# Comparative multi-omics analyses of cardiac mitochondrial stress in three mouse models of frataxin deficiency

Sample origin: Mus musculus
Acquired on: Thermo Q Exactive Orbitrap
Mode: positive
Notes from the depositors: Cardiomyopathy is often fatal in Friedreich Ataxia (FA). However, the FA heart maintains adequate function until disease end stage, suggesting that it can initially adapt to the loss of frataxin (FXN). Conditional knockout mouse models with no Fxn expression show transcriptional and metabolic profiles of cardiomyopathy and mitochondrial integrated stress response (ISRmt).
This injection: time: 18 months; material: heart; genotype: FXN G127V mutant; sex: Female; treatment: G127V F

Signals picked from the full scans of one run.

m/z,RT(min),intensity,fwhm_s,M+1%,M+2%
342.140,11.57,7.3e4,35,-,-
159.157,11.57,7.1e4,375,-,-
488.107,11.57,6.8e4,9,-,-
436.143,11.57,6.4e4,12,-,-
207.078,11.57,5.5e4,11,-,-
539.088,11.57,4.5e4,11,-,-
225.196,11.57,4.0e4,130,-,-
276.155,11.57,4.0e4,11,-,-
164.067,11.57,4.0e4,17,-,-
270.148,11.57,3.8e4,34,-,-
560.162,11.57,3.8e4,12,-,-
218.154,11.57,3.7e4,11,-,-
179.082,11.57,3.6e4,33,-,-
198.168,11.57,3.6e4,360,-,-
293.084,11.59,3.8e5,16,-,-
194.085,11.59,3.7e5,26,-,-
168.032,11.59,6.7e4,11,-,-
248.149,11.59,5.6e4,42,-,-
98.060,11.59,5.4e4,128,-,-
167.093,11.59,4.7e4,53,-,-
153.077,11.59,4.7e4,100,-,-
123.092,11.59,4.3e4,365,-,-
163.087,11.59,4.1e4,106,-,-
188.092,11.59,3.5e4,15,-,-
338.145,11.61,9.4e4,41,-,-
288.119,11.61,8.9e4,14,-,-
296.051,11.61,6.3e4,15,-,-
148.042,11.61,5.8e4,16,-,-
227.223,11.61,5.7e4,68,-,-
187.108,11.61,5.6e4,380,-,-
790.105,11.61,5.3e4,15,-,-
155.045,11.61,4.2e4,167,-,-
159.100,11.61,4.0e4,231,-,-
768.123,11.63,3.2e5,16,25,-
274.069,11.63,2.6e5,16,-,-
285.119,11.63,2.2e5,20,14,-
442.186,11.63,1.0e5,11,-,-
114.062,11.63,6.6e4,59,-,-
166.098,11.63,6.5e4,371,-,-
274.212,11.63,5.9e4,14,-,-
144.066,11.65,2.7e5,16,-,-
227.061,11.65,9.5e4,79,-,-
559.096,11.65,6.8e4,15,-,-
836.178,11.65,3.6e4,9,-,-
511.097,11.67,4.0e5,13,15,-
347.229,11.67,1.5e5,18,-,-
319.045,11.67,8.4e4,9,-,-
365.113,11.67,5.8e4,9,-,-
127.062,11.67,4.6e4,139,-,-
254.069,11.69,8.9e4,11,-,-
431.073,11.69,4.2e4,10,-,-
245.061,11.69,3.4e4,10,-,-
271.104,11.71,1.2e5,29,-,-
273.039,11.71,3.3e4,10,-,-
88.039,11.73,2.8e5,11,-,-
116.034,11.73,2.4e5,13,-,-
254.045,11.73,9.8e4,13,-,-
74.024,11.73,6.5e4,13,-,-
273.119,11.73,5.7e4,13,-,-
166.055,11.73,4.2e4,16,-,-
333.028,11.73,4.1e4,8,-,-
257.061,11.73,3.8e4,9,-,-
299.029,11.73,3.7e4,6,-,-
403.255,11.73,3.2e4,12,-,-
663.143,11.76,1.1e5,13,-,-
277.047,11.76,7.7e4,12,-,-
289.052,11.76,7.3e4,10,-,-
216.035,11.76,4.1e4,9,-,-
84.057,11.76,3.4e4,36,-,-
175.108,11.76,3.3e4,17,-,-
305.029,11.78,1.4e5,12,-,-
327.010,11.78,8.4e4,14,-,-
311.034,11.78,6.3e4,9,-,-
233.077,11.78,4.1e4,12,-,-
255.059,11.78,3.2e4,6,-,-
178.009,11.80,4.0e5,14,-,-
638.215,11.80,1.3e5,12,23,-
328.075,11.80,4.9e4,13,-,-
249.108,11.80,4.2e4,13,-,-
543.133,11.80,3.9e4,17,-,-
238.017,11.80,3.5e4,12,-,-
199.991,11.80,3.4e4,10,-,-
298.102,11.82,8.1e4,13,-,-
218.125,11.82,5.0e4,14,-,-
247.129,11.82,4.2e4,13,-,-
275.135,11.82,4.0e4,19,-,-
232.141,11.84,3.0e5,14,7,-
151.087,11.84,2.0e5,24,-,-
158.165,11.84,1.2e5,49,-,-
204.134,11.84,1.2e5,13,-,-
256.093,11.84,1.2e5,15,-,-
250.051,11.84,1.0e5,29,-,-
325.113,11.84,6.7e4,20,-,-
190.071,11.84,6.6e4,14,-,-
271.046,11.84,6.5e4,10,-,-
173.092,11.84,4.4e4,168,-,-
323.145,11.84,3.9e4,20,-,-
738.247,11.84,3.8e4,15,-,-
199.044,11.86,1.3e5,13,-,-
169.058,11.86,1.1e5,29,-,-
212.053,11.86,8.5e4,12,-,-
114.063,11.86,6.1e4,22,-,-
336.078,11.86,4.5e4,6,-,-
234.077,11.88,4.5e5,30,9,-
105.042,11.88,2.5e5,50,-,-
146.165,11.88,2.3e5,36,-,-
215.223,11.88,1.2e5,39,-,-
217.155,11.88,1.0e5,12,-,-
318.203,11.88,8.6e4,13,-,-
89.071,11.88,7.0e4,355,-,-
222.005,11.88,6.9e4,12,-,-
184.090,11.88,6.6e4,46,-,-
177.062,11.88,6.0e4,17,-,-
128.082,11.88,4.9e4,373,-,-
261.121,11.88,4.6e4,15,-,-
128.954,11.88,4.1e4,9,-,-
263.061,11.91,8.3e4,10,-,-
320.066,11.91,6.4e4,9,-,-
216.985,11.93,2.1e5,11,-,-
324.046,11.93,1.9e5,14,-,-
190.119,11.93,8.9e4,15,-,-
319.162,11.93,4.6e4,9,-,-
185.990,11.93,4.4e4,5,-,-
306.059,11.93,3.7e4,8,-,-
290.146,11.95,1.8e5,11,-,-
144.102,11.95,1.4e5,17,-,-
326.102,11.95,1.2e5,14,-,-
191.139,11.95,6.8e4,19,-,-
305.146,11.95,6.4e4,15,-,-
276.156,11.97,2.7e5,15,15,-
333.169,11.97,1.3e5,57,-,-
292.103,11.97,9.4e4,9,-,-
122.086,11.97,6.8e4,76,-,-
470.144,11.97,6.7e4,11,-,-
542.068,11.97,6.4e4,13,-,-
248.032,11.97,6.1e4,15,-,-
181.061,11.97,4.1e4,91,-,-
205.118,11.97,3.9e4,15,-,-
284.053,11.99,3.6e5,14,9,-
310.113,11.99,3.2e5,10,14,-
388.998,11.99,9.8e4,14,-,-
470.048,11.99,8.0e4,19,-,-
247.140,11.99,7.8e4,16,-,-
646.196,11.99,7.1e4,9,-,-
358.004,11.99,5.2e4,16,-,-
677.191,11.99,4.4e4,8,-,-
146.118,11.99,4.2e4,360,-,-
306.076,11.99,3.5e4,14,-,-
219.134,12.01,3.8e5,14,10,-
306.093,12.01,2.7e5,23,11,-
164.008,12.01,2.5e5,18,-,-
262.103,12.01,2.2e5,11,-,-
559.159,12.01,1.7e5,14,21,-
443.083,12.01,1.4e5,10,-,-
205.035,12.01,1.2e5,16,-,-
252.073,12.01,5.8e4,10,-,-
122.077,12.01,5.8e4,99,-,-
173.013,12.01,5.4e4,6,-,-
142.021,12.01,5.3e4,13,-,-
427.079,12.01,4.0e4,8,-,-
319.125,12.01,3.7e4,8,-,-
393.014,12.01,3.6e4,8,-,-
251.994,12.01,3.5e4,15,-,-
170.081,12.01,3.5e4,44,-,-
539.034,12.01,3.4e4,6,-,-
312.016,12.01,3.2e4,14,-,-
336.022,12.03,2.9e5,14,-,-
367.017,12.03,1.9e5,13,-,-
277.140,12.03,1.6e5,13,-,-
220.082,12.03,1.4e5,13,-,-
202.071,12.03,1.3e5,11,-,-
258.110,12.03,9.6e4,37,-,-
477.042,12.03,8.8e4,11,-,-
262.140,12.03,7.6e4,24,-,-
424.065,12.03,7.6e4,11,-,-
219.098,12.03,7.4e4,48,-,-
382.981,12.03,7.0e4,13,-,-
260.053,12.03,6.9e4,13,-,-
293.021,12.03,6.9e4,18,-,-
396.084,12.03,6.6e4,10,-,-
253.008,12.03,5.6e4,13,-,-
304.162,12.03,5.5e4,15,-,-
380.112,12.03,5.2e4,9,-,-
649.055,12.03,3.9e4,9,-,-
266.042,12.03,3.8e4,10,-,-
335.135,12.05,2.7e5,16,22,-
242.079,12.05,2.6e5,10,-,-
176.067,12.05,1.7e5,14,-,-
455.059,12.05,1.7e5,11,-,-
486.054,12.05,1.4e5,9,-,-
218.079,12.05,7.3e4,10,-,-
353.114,12.05,6.6e4,13,-,-
530.019,12.05,5.4e4,11,-,-
152.038,12.05,5.1e4,28,-,-
116.011,12.05,5.0e4,13,-,-
367.004,12.05,4.3e4,13,-,-
298.036,12.05,4.3e4,13,-,-
524.001,12.05,4.2e4,10,-,-
214.048,12.07,1.9e5,20,-,-
508.037,12.07,1.4e5,13,-,-
